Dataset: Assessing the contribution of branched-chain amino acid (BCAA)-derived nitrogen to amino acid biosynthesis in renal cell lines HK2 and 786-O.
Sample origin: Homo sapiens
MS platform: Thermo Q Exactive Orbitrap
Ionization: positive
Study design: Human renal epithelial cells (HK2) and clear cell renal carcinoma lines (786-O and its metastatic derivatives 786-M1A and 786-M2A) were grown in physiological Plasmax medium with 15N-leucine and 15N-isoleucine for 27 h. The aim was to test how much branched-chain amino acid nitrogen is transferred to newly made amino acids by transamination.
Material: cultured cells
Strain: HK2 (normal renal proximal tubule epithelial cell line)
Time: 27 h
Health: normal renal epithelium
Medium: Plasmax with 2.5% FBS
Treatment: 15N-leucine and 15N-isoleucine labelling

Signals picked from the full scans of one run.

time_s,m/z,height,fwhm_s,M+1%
1059,568.782,1.7e6,10,-
1059,670.800,1.5e6,9,-
1059,524.819,1.4e6,10,-
1060,356.854,6.7e6,12,4
1060,396.847,4.8e6,13,5
1060,418.855,3.7e6,12,5
1060,396.873,2.6e6,14,-
1060,480.855,2.3e6,13,6
1060,564.837,2.0e6,13,-
1060,502.837,1.9e6,13,9
1060,586.818,1.5e6,12,-
1060,502.811,1.4e6,12,-
1060,128.939,1.2e6,5,-
1062,250.891,2.4e7,14,2
1062,290.883,1.6e7,13,3
1062,334.873,7.1e6,13,4
1062,312.891,3.7e6,14,5
1062,224.912,2.3e6,13,-
1062,542.855,2.2e6,14,8
1063,144.927,8.3e7,17,1
1063,184.919,1.5e7,16,2
1063,268.901,2.9e6,14,-
1063,412.821,1.4e6,12,-
1064,306.857,3.9e6,13,-
1064,78.955,3.6e6,8,-
1064,372.828,2.0e6,12,-
1064,228.909,1.5e6,17,-
1065,266.864,6.4e6,14,3
1065,350.846,2.0e6,14,-
1067,160.901,1.5e7,16,1
1067,200.893,3.8e6,14,-
1067,94.929,1.9e6,19,-
1067,282.838,1.4e6,10,-
1068,176.875,1.3e6,14,-
1073,325.176,1.6e6,26,17
1075,250.050,5.0e6,83,7
1090,104.070,1.7e6,26,-
1106,146.165,1.3e6,212,-
1115,139.017,2.0e6,45,-
1143,104.070,3.0e6,65,-
1143,139.017,2.5e6,37,5
1152,139.017,2.4e6,28,-
1177,104.070,2.9e6,25,-
1182,139.017,2.3e6,182,-
1206,104.070,2.8e6,27,-
1236,104.070,2.9e6,53,-
1237,97.991,1.4e6,207,-
1250,234.076,6.3e6,115,-
1264,212.094,3.3e7,225,7
1271,194.084,6.4e6,215,-
1280,276.195,4.3e6,21,19
1282,288.252,5.0e6,15,17
1282,310.234,2.1e6,15,18
1286,316.283,1.9e6,13,18
1289,388.225,1.3e6,17,30
1289,279.158,1.2e6,43,-
1333,151.032,1.2e6,36,8
1368,83.060,1.3e6,47,-
1414,228.268,1.9e6,26,17
1421,124.086,1.3e6,23,-
1452,124.086,1.3e6,18,-
